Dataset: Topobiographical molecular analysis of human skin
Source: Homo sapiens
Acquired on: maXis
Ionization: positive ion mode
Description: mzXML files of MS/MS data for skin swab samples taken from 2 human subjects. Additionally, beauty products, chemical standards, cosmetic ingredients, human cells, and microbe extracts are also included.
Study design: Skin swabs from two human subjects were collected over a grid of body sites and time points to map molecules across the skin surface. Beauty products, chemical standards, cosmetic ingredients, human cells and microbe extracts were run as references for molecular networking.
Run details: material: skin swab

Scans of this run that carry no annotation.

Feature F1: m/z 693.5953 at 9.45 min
peaks = [(117.0922, 0.23), (140.0705, 0.23), (141.1102, 0.24), (201.1618, 0.23), (216.9126, 0.28), (223.1325, 0.39), (224.1405, 0.23), (232.1741, 0.23), (243.9352, 0.23), (255.2319, 1.00), (261.1438, 0.28), (321.2408, 0.23), (330.7323, 0.23), (365.1320, 0.26), (381.1086, 0.23), (655.6564, 0.24), (685.0256, 0.38), (689.5194, 0.23), (690.5075, 0.45), (690.5804, 0.33), (690.9978, 0.29), (691.5253, 0.27)]

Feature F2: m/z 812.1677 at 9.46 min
peaks = [(115.1104, 0.17), (116.1149, 0.08), (157.1210, 0.05), (173.1518, 0.18), (175.1353, 0.09), (231.2005, 0.09), (283.2619, 0.08), (284.2728, 0.05), (289.2340, 0.05), (292.2207, 0.06), (337.1034, 0.05), (365.1317, 0.07), (429.2805, 0.06), (801.1106, 0.04), (808.6801, 0.04), (809.6129, 0.92), (809.9229, 0.06), (809.9680, 0.05), (810.1166, 1.00), (810.6158, 0.69)]

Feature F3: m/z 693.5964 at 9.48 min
peaks = [(115.1098, 0.47), (117.0893, 0.57), (173.1528, 0.57), (175.1335, 0.24), (224.2090, 0.15), (231.1926, 0.17), (233.0718, 0.17), (233.1701, 0.42), (255.2343, 0.28), (283.2550, 0.23), (289.2398, 0.29), (353.0786, 0.38), (356.7914, 0.26), (494.4827, 0.16), (504.3694, 0.15), (685.0179, 1.00), (685.5170, 0.40), (689.0682, 0.17), (691.0271, 0.21), (691.0739, 0.17), (691.4814, 0.17), (691.5699, 0.37)]

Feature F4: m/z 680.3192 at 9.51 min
peaks = [(337.1044, 0.48), (338.1082, 0.08), (365.1357, 1.00), (366.1382, 0.26)]

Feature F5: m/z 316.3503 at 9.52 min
peaks = [(105.0334, 0.20), (106.0890, 0.23), (132.0559, 0.19), (149.0596, 1.00), (149.9652, 0.24), (150.0663, 0.22), (184.8836, 0.23), (193.1551, 0.19), (201.8612, 0.23), (233.0843, 0.16), (314.3057, 0.29)]

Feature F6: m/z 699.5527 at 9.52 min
peaks = [(173.1526, 0.05), (309.2800, 0.06), (696.0077, 0.62), (696.5096, 1.00), (697.0098, 0.46), (697.5117, 0.20), (698.0046, 0.06)]

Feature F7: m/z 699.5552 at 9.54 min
peaks = [(115.1106, 0.06), (173.1535, 0.05), (687.9943, 0.06), (696.0080, 0.58), (696.5110, 1.00), (697.0123, 0.50), (697.5159, 0.22), (698.0042, 0.06)]

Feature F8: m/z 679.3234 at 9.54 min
peaks = [(337.1046, 0.50), (338.1069, 0.12), (365.1348, 1.00), (366.1374, 0.26), (367.1422, 0.05)]

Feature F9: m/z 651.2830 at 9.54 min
peaks = [(245.8516, 0.04), (287.2282, 0.05), (291.2079, 0.06), (337.1044, 1.00), (338.1057, 0.31), (339.1125, 0.10), (648.5774, 0.06), (649.4914, 0.05), (649.5699, 0.07)]

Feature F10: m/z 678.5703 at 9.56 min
peaks = [(337.1050, 0.48), (338.1079, 0.10), (365.1350, 1.00), (366.1399, 0.16)]

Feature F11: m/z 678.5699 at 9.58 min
peaks = [(337.1046, 0.44), (338.1066, 0.09), (365.1351, 1.00), (366.1387, 0.18)]

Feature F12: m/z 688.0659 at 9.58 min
peaks = [(115.1112, 0.39), (173.1514, 1.00), (175.1318, 0.46), (231.1980, 0.85), (233.1749, 0.34), (255.1655, 0.25), (255.2308, 0.26), (272.1932, 0.45), (297.2690, 0.25), (298.7339, 0.37), (327.7571, 0.25), (359.2593, 0.23), (365.1380, 0.24), (601.4367, 0.24), (655.9974, 0.23), (684.4775, 0.28), (685.0194, 0.96), (685.1777, 0.27), (685.5193, 0.97), (686.0206, 0.50), (686.5019, 0.40), (686.5247, 0.35)]

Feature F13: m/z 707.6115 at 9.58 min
peaks = [(281.2490, 0.05), (283.2618, 0.05), (365.1354, 1.00), (366.1401, 0.22), (367.1420, 0.07), (703.9944, 0.05), (704.5026, 0.08), (705.0106, 0.07), (705.6057, 0.05)]

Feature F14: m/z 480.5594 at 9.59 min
peaks = [(102.0909, 0.47), (112.0863, 0.51), (141.1128, 1.00), (141.1668, 0.68), (158.9641, 0.43), (178.1121, 0.47), (191.1760, 0.43), (211.0519, 0.55), (226.1483, 0.43), (237.1815, 0.43), (243.9419, 0.85), (256.2596, 0.79), (257.2539, 0.43), (280.1190, 0.47), (284.1835, 0.45), (308.8608, 0.45), (338.1171, 0.47), (427.2843, 0.47), (435.3651, 0.55), (436.3802, 0.55), (464.3937, 0.43), (474.1841, 0.45)]

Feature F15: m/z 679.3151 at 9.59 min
peaks = [(115.1106, 0.05), (117.0892, 0.04), (173.1548, 0.05), (256.2293, 0.04), (283.2676, 0.04), (337.1031, 0.46), (338.1076, 0.14), (365.1368, 1.00), (366.1394, 0.28), (367.1358, 0.07), (663.4460, 0.04), (676.6050, 0.04)]

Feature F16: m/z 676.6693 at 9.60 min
peaks = [(173.1523, 0.05), (231.1905, 0.05), (255.2294, 0.05), (269.2481, 0.04), (307.2661, 0.06), (309.2824, 0.04), (337.1050, 0.42), (338.1072, 0.10), (365.1345, 1.00), (366.1403, 0.21), (673.5077, 0.04)]

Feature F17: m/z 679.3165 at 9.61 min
peaks = [(337.1041, 0.62), (338.1063, 0.12), (365.1358, 1.00), (366.1390, 0.22)]

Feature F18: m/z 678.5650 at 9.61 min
peaks = [(283.2636, 0.06), (337.1040, 0.60), (338.1073, 0.07), (365.1359, 1.00), (366.1386, 0.25), (676.6014, 0.05)]

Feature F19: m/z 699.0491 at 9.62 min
peaks = [(115.1122, 0.05), (309.2745, 0.05), (687.5005, 0.04), (695.5278, 0.05), (696.0078, 0.71), (696.5081, 1.00), (697.0103, 0.38), (697.5073, 0.11)]

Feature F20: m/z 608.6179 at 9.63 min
peaks = [(94.0644, 0.10), (107.9670, 0.12), (179.1405, 0.11), (186.1227, 0.13), (215.1415, 0.18), (255.2428, 0.10), (262.2485, 0.15), (295.1917, 0.12), (321.2446, 0.12), (330.2319, 0.13), (339.7460, 0.10), (351.2527, 0.16), (357.2758, 0.10), (366.1413, 0.11), (561.5304, 0.15), (572.5395, 0.40), (573.5415, 0.11), (590.5513, 1.00), (591.5502, 0.44), (592.5514, 0.17), (593.5697, 0.12), (606.5046, 0.13)]

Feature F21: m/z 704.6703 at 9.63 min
peaks = [(117.0874, 0.05), (141.1125, 0.05), (173.1515, 0.07), (175.1320, 0.05), (179.1033, 0.06), (185.1296, 0.05), (230.7674, 0.05), (269.7279, 0.05), (272.1989, 0.05), (273.1840, 0.05), (281.2483, 0.06), (309.1823, 0.05), (311.2906, 0.05), (342.2464, 0.05), (349.2375, 0.05), (365.1363, 1.00), (366.1371, 0.15), (388.2841, 0.05), (392.2553, 0.05), (701.5290, 0.06), (702.5455, 0.08), (702.6166, 0.08)]

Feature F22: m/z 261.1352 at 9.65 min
peaks = [(101.0588, 0.56), (156.1315, 0.59), (191.1842, 0.59), (192.9422, 0.51), (207.1388, 0.49), (208.1416, 1.00), (209.1554, 0.72), (220.8690, 0.62), (227.1640, 0.74)]

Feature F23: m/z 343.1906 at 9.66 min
peaks = [(105.0343, 0.25), (106.0350, 0.08), (119.0816, 0.05), (135.0012, 0.05), (142.0967, 0.05), (163.0750, 1.00), (164.0779, 0.19), (249.1894, 0.04), (255.0108, 0.05), (263.2363, 0.05), (291.2014, 0.05), (307.1856, 0.05), (309.2117, 0.06), (327.1943, 0.05)]

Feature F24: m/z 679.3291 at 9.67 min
peaks = [(337.1037, 0.48), (338.1089, 0.09), (365.1362, 1.00), (366.1388, 0.26)]

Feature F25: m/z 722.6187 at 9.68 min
peaks = [(116.1118, 0.37), (117.0917, 0.46), (121.1015, 0.27), (143.1011, 0.27), (270.2212, 0.31), (283.2632, 0.53), (284.2689, 0.50), (308.2600, 0.27), (309.2837, 0.42), (328.2743, 0.31), (381.1105, 0.64), (382.1184, 0.27), (649.3227, 0.28), (675.4298, 0.27), (714.0439, 0.58), (714.5331, 0.36), (715.0392, 0.41), (719.6369, 0.45), (719.9991, 0.33), (720.2166, 0.52), (720.5549, 0.29), (720.6284, 1.00)]

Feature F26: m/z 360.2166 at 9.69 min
peaks = [(105.0336, 0.38), (106.0354, 0.07), (163.0754, 1.00), (164.0790, 0.16)]

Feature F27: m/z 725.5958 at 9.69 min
peaks = [(115.0737, 0.06), (115.1092, 0.10), (146.1065, 0.07), (173.1534, 0.19), (231.1970, 0.10), (233.1749, 0.14), (285.8787, 0.07), (337.1087, 0.14), (381.1093, 0.15), (389.2596, 0.06), (689.5376, 0.06), (696.4572, 0.06), (714.0460, 0.13), (714.5397, 0.10), (715.0473, 0.09), (721.6328, 0.06), (722.1925, 0.09), (722.5491, 1.00), (723.0520, 0.65), (723.1464, 0.08), (723.5569, 0.55), (724.0497, 0.17)]

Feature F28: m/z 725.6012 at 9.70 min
peaks = [(115.1113, 0.07), (117.0910, 0.11), (173.1538, 0.20), (174.1633, 0.05), (175.1322, 0.07), (231.1966, 0.09), (233.1703, 0.07), (279.9657, 0.05), (291.2169, 0.06), (295.2685, 0.06), (313.1947, 0.05), (337.1040, 0.07), (382.1104, 0.06), (575.4610, 0.06), (714.0384, 0.06), (715.5496, 0.05), (722.0479, 0.10), (722.3344, 0.06), (722.5514, 1.00), (723.0514, 0.85), (723.5588, 0.81), (724.0606, 0.19)]

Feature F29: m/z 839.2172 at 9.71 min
peaks = [(115.0758, 0.30), (115.1128, 0.78), (116.1126, 0.31), (117.0906, 1.00), (159.1345, 0.30), (173.1527, 0.69), (175.1329, 0.30), (227.1963, 0.49), (231.1882, 0.31), (233.1750, 0.40), (234.1717, 0.32), (239.3020, 0.34), (269.2500, 0.44), (275.1888, 0.32), (545.3609, 0.34), (634.4017, 0.31), (836.1166, 0.38), (836.6490, 0.34), (836.7137, 0.58), (837.4028, 0.31), (837.5768, 0.45), (837.6036, 0.45)]

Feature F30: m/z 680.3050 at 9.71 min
peaks = [(337.1042, 0.48), (338.1065, 0.07), (365.1355, 1.00), (366.1392, 0.16), (367.1443, 0.04)]

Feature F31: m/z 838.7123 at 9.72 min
peaks = [(115.1120, 0.88), (117.0890, 0.73), (123.9361, 0.31), (173.1532, 1.00), (175.1331, 0.52), (185.1458, 0.31), (208.9973, 0.36), (227.2015, 0.47), (269.2467, 0.57), (289.2407, 0.84), (309.2755, 0.33), (365.2990, 0.31), (728.0067, 0.35), (765.8466, 0.35), (769.9956, 0.31), (801.4055, 0.31), (835.5948, 0.43), (835.7216, 0.47), (835.9363, 0.32), (836.5432, 0.40), (836.6124, 0.57), (836.7021, 0.51)]

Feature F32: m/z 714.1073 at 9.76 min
peaks = [(115.1107, 0.47), (117.0913, 0.39), (173.1555, 1.00), (174.1611, 0.35), (196.1316, 0.28), (231.1964, 0.31), (233.1754, 0.29), (272.1902, 0.32), (289.2361, 0.46), (298.7409, 0.59), (309.2349, 0.26), (323.2552, 0.25), (327.7644, 0.36), (356.7782, 0.32), (377.2025, 0.27), (385.8050, 0.28), (443.8408, 0.25), (710.5386, 0.25), (711.0062, 0.46), (711.5301, 0.39), (711.5704, 0.43), (712.0066, 0.30)]

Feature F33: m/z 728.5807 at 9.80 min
peaks = [(255.1538, 0.04), (301.2174, 0.05), (724.5549, 0.05), (725.0283, 0.95), (725.4014, 0.04), (725.5312, 1.00), (726.0336, 0.66), (726.5310, 0.25), (727.0265, 0.07)]

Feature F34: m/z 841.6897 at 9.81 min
peaks = [(115.0737, 0.16), (115.1129, 0.21), (117.0895, 0.20), (118.0943, 0.15), (146.1113, 0.17), (173.1552, 0.64), (174.1501, 0.15), (231.1921, 0.24), (233.1750, 0.19), (241.2006, 0.15), (243.9395, 0.20), (289.2378, 0.17), (290.2506, 0.29), (330.2478, 0.15), (355.2755, 0.15), (429.2840, 0.20), (487.3368, 0.24), (728.5650, 0.23), (838.6327, 1.00), (839.1310, 0.93), (839.6389, 0.98), (840.1389, 0.16)]

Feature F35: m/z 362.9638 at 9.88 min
peaks = [(88.8959, 0.17), (105.0330, 0.60), (107.9681, 0.19), (124.0556, 0.20), (129.9869, 0.17), (141.1100, 0.18), (158.9627, 0.14), (163.0741, 1.00), (164.0766, 0.35), (166.0813, 0.21), (179.1750, 0.23), (195.0996, 0.19), (226.9513, 0.44), (244.1119, 0.18), (361.1546, 0.23)]
